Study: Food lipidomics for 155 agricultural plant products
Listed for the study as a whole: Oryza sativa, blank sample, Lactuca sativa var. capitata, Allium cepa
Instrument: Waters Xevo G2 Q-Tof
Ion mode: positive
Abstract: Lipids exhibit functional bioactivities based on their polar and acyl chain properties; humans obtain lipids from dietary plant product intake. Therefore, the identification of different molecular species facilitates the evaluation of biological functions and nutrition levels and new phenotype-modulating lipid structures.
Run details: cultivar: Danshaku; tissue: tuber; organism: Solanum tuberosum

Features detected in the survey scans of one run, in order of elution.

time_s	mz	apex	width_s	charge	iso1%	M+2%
357	171.151	5.0e2	5	-	-	-
357	149.935	4.3e2	5	-	-	-
358	183.145	3.8e2	5	-	-	-
358	819.670	3.8e2	6	-	-	-
358	782.552	3.7e2	6	-	-	-
358	207.160	3.6e2	10	-	-	-
358	928.772	2.5e2	6	-	-	-
358	819.695	7.2e2	8	-	-	-
358	926.748	4.2e2	4	-	-	-
358	142.119	4.1e2	3	-	-	-
358	930.742	3.5e2	4	-	-	-
358	945.588	2.8e2	6	-	-	-
359	819.707	5.6e2	6	-	-	-
359	139.121	3.7e2	6	-	-	-
359	1052.750	3.5e2	4	-	-	-
359	877.645	2.9e2	6	-	-	-
359	1075.797	2.8e2	4	-	-	-
360	171.147	5.3e2	7	-	-	-
360	840.642	3.8e2	7	1	69	-
360	450.352	3.4e2	3	-	-	-
360	425.289	2.6e2	7	-	-	-
360	1060.798	7.8e2	4	-	-	-
360	884.721	4.3e2	3	-	-	-
360	1114.840	2.4e2	3	-	-	-
361	844.681	8.1e2	6	-	-	-
361	758.583	7.7e2	5	-	-	-
361	169.133	7.1e2	14	-	-	-
361	1062.788	4.5e2	3	-	-	-
361	1075.844	2.7e2	8	-	-	-
361	868.682	8.3e2	14	-	-	-
361	1078.768	3.6e2	4	1	69	-
361	1060.754	3.5e2	3	-	-	-
361	1065.731	3.4e2	3	-	-	-
361	155.118	3.0e2	7	-	-	-
361	137.107	2.9e2	4	-	-	-
361	142.125	2.4e2	3	-	-	-
362	170.128	7.0e2	9	-	-	-
362	873.740	5.3e2	7	-	-	-
362	1061.799	5.3e2	6	-	-	-
362	147.928	4.8e2	5	-	-	-
362	1066.770	3.5e2	4	-	-	-
362	852.619	3.0e2	6	-	-	-
362	151.122	2.9e2	4	-	-	-
362	129.102	2.6e2	6	-	-	-
362	902.726	4.7e2	4	-	-	-
362	837.665	3.8e2	3	-	-	-
362	183.148	3.6e2	4	-	-	-
362	846.731	2.3e2	4	-	-	-
363	869.674	5.6e2	3	-	-	-
363	900.722	4.9e2	4	-	-	-
363	904.731	3.7e2	3	-	-	-
363	715.511	3.4e2	3	-	-	-
363	889.704	3.0e2	4	1	65	-
363	850.635	5.6e2	6	-	-	-
363	667.624	4.4e2	2	-	-	-
363	255.209	2.9e2	3	-	-	-
363	795.651	2.8e2	4	-	-	-
364	926.748	4.8e2	3	-	-	-
364	666.598	3.6e2	4	-	-	-
364	158.157	2.3e2	3	-	-	-
365	782.563	4.6e2	4	-	-	-
365	887.746	3.6e2	3	-	-	-
365	949.766	2.5e2	4	-	-	-
366	111.092	4.6e2	2	-	-	-
366	946.759	2.5e2	2	-	-	-
366	128.099	4.1e2	2	-	-	-
366	850.662	3.2e2	4	-	-	-
366	907.718	3.2e2	8	-	-	-
366	190.957	7.0e2	4	-	-	-
366	843.683	7.0e2	4	-	-	-
366	851.625	4.1e2	2	-	-	-
366	392.288	4.0e2	9	-	-	-
366	927.755	3.6e2	2	-	-	-
366	676.667	2.5e2	6	-	-	-
366	695.462	2.4e2	10	-	-	-
366	147.932	7.1e2	4	-	-	-
367	188.957	5.6e2	4	-	-	-
367	125.108	2.9e2	3	-	-	-
367	669.654	4.8e2	5	-	-	-
367	1007.785	4.5e2	4	-	-	-
367	849.671	3.0e2	3	-	-	-
367	713.502	2.6e2	11	-	-	-
367	859.686	2.3e2	5	-	-	-
367	167.038	2.2e2	4	-	-	-
368	847.722	5.5e2	3	-	-	-
368	427.382	5.1e2	10	-	-	-
368	902.730	4.5e2	3	-	-	-
368	1220.876	3.2e2	3	-	-	-
368	151.121	3.2e2	4	-	-	-
368	689.492	3.1e2	5	-	-	-
368	934.779	2.7e2	6	-	-	-
369	690.506	6.6e2	9	1	63	-
369	926.737	3.4e2	5	-	-	-
369	889.748	3.1e2	3	-	-	-
369	871.582	7.8e2	6	-	-	-
369	1022.799	6.3e2	3	-	-	-
369	854.643	5.8e2	5	-	-	-
369	853.662	5.1e2	6	-	-	-
369	1023.788	4.4e2	3	-	-	-
369	885.744	2.5e2	5	-	-	-
